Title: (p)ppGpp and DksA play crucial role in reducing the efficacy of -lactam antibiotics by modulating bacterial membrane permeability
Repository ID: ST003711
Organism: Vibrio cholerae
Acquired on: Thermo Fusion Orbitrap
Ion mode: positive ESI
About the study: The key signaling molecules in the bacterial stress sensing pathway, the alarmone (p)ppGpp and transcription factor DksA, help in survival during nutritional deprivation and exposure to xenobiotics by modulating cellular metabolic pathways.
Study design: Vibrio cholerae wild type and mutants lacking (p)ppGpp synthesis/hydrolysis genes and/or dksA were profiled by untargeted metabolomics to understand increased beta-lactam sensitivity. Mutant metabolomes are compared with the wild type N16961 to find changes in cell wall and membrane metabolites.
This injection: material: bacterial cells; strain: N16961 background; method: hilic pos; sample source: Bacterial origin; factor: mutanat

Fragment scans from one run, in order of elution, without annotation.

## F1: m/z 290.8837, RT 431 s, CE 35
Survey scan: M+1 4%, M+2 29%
Mass	Height [%]
94.9302	100

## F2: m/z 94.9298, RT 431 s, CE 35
Mass	Height [%]
54.5361	3
69.1760	3
78.5690	3
82.0843	3
94.9301	100

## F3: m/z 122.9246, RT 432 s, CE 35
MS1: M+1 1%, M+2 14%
Mass	Height [%]
54.0522	65
62.0182	49
78.9560	100
80.0500	62

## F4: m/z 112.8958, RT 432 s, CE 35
Mass	Height [%]
52.5163	17
62.6516	20
63.1460	22
89.3229	19
102.0571	21
108.2626	19
112.8962	100

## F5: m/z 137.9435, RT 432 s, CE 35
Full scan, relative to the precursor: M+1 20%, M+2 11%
Mass	Height [%]
70.0079	72
71.6284	69
81.4568	100
90.8286	74
96.2323	82
96.5203	73

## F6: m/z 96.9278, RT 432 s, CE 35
Mass	Height [%]
57.4484	24
61.7028	23
62.7401	22
67.6297	21
71.1576	21
71.6313	21
75.5914	22
77.0821	25
90.5268	26
96.9281	100

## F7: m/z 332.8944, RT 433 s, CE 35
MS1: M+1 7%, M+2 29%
Mass	Height [%]
136.9408	100
176.8759	6
234.9184	4

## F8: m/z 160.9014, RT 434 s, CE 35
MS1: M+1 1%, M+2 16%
Mass	Height [%]
78.9560	11
127.0215	2
131.1484	2
154.0960	3
160.9020	100

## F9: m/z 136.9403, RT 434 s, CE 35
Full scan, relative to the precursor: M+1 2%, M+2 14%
Mass	Height [%]
81.0702	100
101.9418	68
125.8471	58

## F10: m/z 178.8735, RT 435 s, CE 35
Mass	Height [%]
88.0218	69
96.0541	70
96.9222	100
123.9309	61

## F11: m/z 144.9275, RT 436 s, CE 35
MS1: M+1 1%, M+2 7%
Mass	Height [%]
56.7576	4
58.5249	4
62.9821	93
74.2521	4
74.4490	5
85.5237	4
87.4481	4
96.2168	4
121.0312	4
130.2061	4
144.9281	100

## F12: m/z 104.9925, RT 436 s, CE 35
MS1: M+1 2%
Mass	Height [%]
62.9821	22
64.0160	67
71.0004	17
84.9083	24
104.9929	100

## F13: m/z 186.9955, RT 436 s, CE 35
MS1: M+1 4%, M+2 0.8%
Mass	Height [%]
104.9929	100

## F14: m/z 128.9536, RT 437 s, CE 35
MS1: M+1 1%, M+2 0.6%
Mass	Height [%]
61.9743	14
62.9822	53
128.9541	100

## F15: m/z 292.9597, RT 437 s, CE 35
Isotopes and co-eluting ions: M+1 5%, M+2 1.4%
Mass	Height [%]
128.9542	100

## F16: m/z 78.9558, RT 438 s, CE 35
Mass	Height [%]
51.3606	54
56.8916	53
63.1062	53
63.9981	100
66.5173	52
66.5854	60
72.5031	53

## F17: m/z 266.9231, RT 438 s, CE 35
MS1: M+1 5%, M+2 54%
Mass	Height [%]
144.9281	100
149.9989	6

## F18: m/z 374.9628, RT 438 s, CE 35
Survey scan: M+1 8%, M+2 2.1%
Mass	Height [%]
128.9541	100
292.9608	4

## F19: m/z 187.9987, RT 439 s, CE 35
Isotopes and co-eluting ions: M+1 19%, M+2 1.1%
Mass	Height [%]
104.9928	100
105.9961	86

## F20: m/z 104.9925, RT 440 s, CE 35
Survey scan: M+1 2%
Mass	Height [%]
62.9821	67
64.0161	91
71.9242	68
91.0473	70
104.9926	100

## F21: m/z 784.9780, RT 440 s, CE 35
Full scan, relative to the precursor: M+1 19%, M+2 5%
Mass	Height [%]
104.9928	7
128.9542	100
186.9960	6
268.9994	5
292.9609	55
316.9221	5
374.9641	20
456.9675	21
538.9709	15

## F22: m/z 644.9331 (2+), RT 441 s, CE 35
Mass	Height [%]
104.9928	5
128.9541	41
186.9961	5
234.9186	51
292.9607	5
316.9221	100
398.9254	43
480.9288	40
562.9326	10

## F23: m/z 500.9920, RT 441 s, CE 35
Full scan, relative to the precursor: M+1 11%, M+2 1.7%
Mass	Height [%]
90.9771	5
104.9929	100
172.9804	9
186.9961	69
254.9837	33
268.9995	73

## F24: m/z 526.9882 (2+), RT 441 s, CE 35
Mass	Height [%]
104.9929	69
128.9542	100
186.9961	66
268.9995	51
292.9608	74
374.9641	19
456.9677	19
538.9709	20
620.9746	10

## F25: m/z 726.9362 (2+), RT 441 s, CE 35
Mass	Height [%]
104.9928	10
128.9541	39
186.9960	10
234.9186	39
268.9994	8
292.9608	6
316.9221	100
398.9255	38
422.8869	4
480.9289	31
562.9323	30
644.9359	9

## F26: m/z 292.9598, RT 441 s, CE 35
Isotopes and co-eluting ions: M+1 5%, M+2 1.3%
Mass	Height [%]
128.9541	100

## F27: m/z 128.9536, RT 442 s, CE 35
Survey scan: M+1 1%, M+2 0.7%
Mass	Height [%]
61.9743	15
62.9822	58
128.9541	100

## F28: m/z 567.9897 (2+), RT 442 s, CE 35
Mass	Height [%]
104.9929	83
128.9542	100
186.9962	78
268.9995	59
292.9608	86
374.9642	22
456.9676	19
538.9709	23
620.9748	16
702.9777	6

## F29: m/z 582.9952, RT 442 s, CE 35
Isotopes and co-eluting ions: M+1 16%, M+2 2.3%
Mass	Height [%]
104.9929	100
128.9541	6
172.9804	9
186.9962	86
254.9837	33
268.9995	97
351.0027	6
418.9904	9
433.0062	9

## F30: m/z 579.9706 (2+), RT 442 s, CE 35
Mass	Height [%]
104.9928	51
128.9541	100
186.9961	47
234.9187	18
268.9995	34
292.9608	43
316.9221	61
374.9643	8
398.9256	26
456.9674	5
480.9290	18
538.9711	7
562.9326	11
644.9361	10
